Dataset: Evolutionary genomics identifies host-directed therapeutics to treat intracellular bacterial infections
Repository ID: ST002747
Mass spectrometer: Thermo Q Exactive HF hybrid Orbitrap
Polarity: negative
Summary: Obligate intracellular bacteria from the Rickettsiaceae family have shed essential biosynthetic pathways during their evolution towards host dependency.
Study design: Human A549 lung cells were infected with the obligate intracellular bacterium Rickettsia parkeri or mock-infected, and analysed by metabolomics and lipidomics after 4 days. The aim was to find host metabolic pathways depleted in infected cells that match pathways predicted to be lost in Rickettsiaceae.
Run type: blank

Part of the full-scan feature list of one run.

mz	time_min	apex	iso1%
112.964	11.32	5.2e4	-
75.009	11.38	4.0e5	-
126.881	11.38	6.1e4	-
180.981	11.40	6.2e4	-
181.017	11.41	7.1e4	-
126.979	11.42	6.8e4	-
190.880	11.43	4.8e4	-
68.996	11.44	2.2e5	-
126.979	11.44	7.0e4	-
90.999	11.47	7.8e4	-
126.979	11.48	8.0e4	-
126.979	11.52	8.8e4	-
104.928	11.52	6.3e4	-
126.881	11.52	6.0e4	-
113.009	11.52	5.1e4	-
101.024	11.52	2.5e5	-
94.995	11.53	6.6e4	-
136.040	11.55	5.9e4	-
89.009	11.55	6.9e4	-
191.928	11.56	4.8e4	-
91.008	11.57	6.3e4	-
126.881	11.57	5.7e4	-
208.977	11.59	7.4e4	-
179.021	11.60	5.6e4	-
257.959	11.60	4.8e4	-
181.018	11.60	1.1e5	-
126.881	11.60	6.0e4	-
207.029	11.60	5.0e4	-
150.983	11.63	1.2e5	-
126.979	11.63	1.2e5	-
180.964	11.63	5.5e4	-
90.987	11.63	2.7e5	-
180.928	11.63	1.2e5	-
94.995	11.63	7.8e4	-
155.978	11.63	5.9e4	-
178.934	11.63	5.6e4	-
206.917	11.63	5.1e4	-
207.976	11.65	1.9e5	-
182.978	11.65	1.0e5	-
150.983	11.66	1.3e5	-
181.020	11.66	9.6e4	-
180.930	11.66	9.4e4	-
89.041	11.66	6.2e4	-
90.988	11.66	2.1e5	-
206.920	11.66	5.4e4	-
94.995	11.68	7.7e4	-
180.981	11.69	9.4e4	-
134.988	11.69	6.2e4	-
298.909	11.69	5.4e4	-
181.977	11.69	3.0e5	-
179.981	11.69	1.4e5	-
136.983	11.69	9.9e4	-
242.888	11.69	9.8e4	-
210.950	11.69	7.6e4	-
110.984	11.69	6.2e4	-
297.901	11.70	6.3e4	-
207.026	11.70	5.7e4	-
180.964	11.70	5.0e4	-
224.980	11.70	4.8e4	-
181.017	11.74	1.1e5	-
91.019	11.74	2.2e5	-
90.988	11.76	2.6e5	-
178.933	11.76	5.0e4	-
195.968	11.77	5.7e4	-
180.964	11.77	5.3e4	-
181.021	11.77	7.0e4	-
90.987	11.80	2.5e5	-
103.920	11.80	8.4e4	-
222.985	11.80	7.1e4	-
126.979	11.80	7.6e4	-
180.983	11.82	4.7e4	-
136.983	11.83	7.9e4	-
180.931	11.85	7.3e4	-
181.020	11.85	6.4e4	-
126.979	11.85	8.3e4	-
